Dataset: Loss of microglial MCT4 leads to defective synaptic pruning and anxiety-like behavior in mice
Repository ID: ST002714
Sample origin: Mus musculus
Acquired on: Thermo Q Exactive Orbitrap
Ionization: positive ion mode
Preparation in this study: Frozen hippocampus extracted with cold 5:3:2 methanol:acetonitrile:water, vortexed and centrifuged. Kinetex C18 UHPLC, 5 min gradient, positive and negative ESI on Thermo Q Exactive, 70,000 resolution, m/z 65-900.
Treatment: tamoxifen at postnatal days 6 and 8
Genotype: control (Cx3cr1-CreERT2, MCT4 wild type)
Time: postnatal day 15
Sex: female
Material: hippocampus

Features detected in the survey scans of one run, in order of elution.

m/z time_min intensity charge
147.990 1.35 5.5e4 -
187.964 1.35 3.8e4 -
157.029 1.35 3.7e4 -
107.031 1.35 3.1e4 -
131.979 1.35 4.6e4 -
151.938 1.35 4.5e4 -
141.964 1.35 3.7e4 -
199.076 1.35 2.9e4 -
158.045 1.35 2.5e4 -
181.123 1.36 3.4e4 -
100.039 1.36 3.7e4 -
98.514 1.37 2.5e5 -
99.055 1.37 7.9e4 -
123.965 1.37 3.2e4 -
91.528 1.37 3.0e4 -
225.132 1.37 2.9e4 -
84.056 1.38 1.5e5 -
118.943 1.38 9.7e4 -
160.970 1.38 7.4e4 -
124.039 1.38 6.9e4 -
93.016 1.38 4.7e4 -
138.986 1.38 3.8e4 -
74.975 1.38 3.2e4 -
129.091 1.38 3.2e4 -
199.133 1.38 2.8e4 -
171.138 1.38 2.5e4 -
129.979 1.38 4.6e5 -
102.970 1.38 4.0e5 -
90.948 1.38 2.5e5 -
157.974 1.38 2.4e5 -
114.972 1.38 2.2e5 -
133.975 1.38 8.5e4 -
134.973 1.38 8.2e4 -
70.514 1.38 7.4e4 -
128.020 1.38 7.3e4 -
139.076 1.38 6.0e4 -
131.980 1.38 4.8e4 -
126.537 1.38 4.7e4 -
112.520 1.38 4.5e4 -
170.961 1.38 4.4e4 -
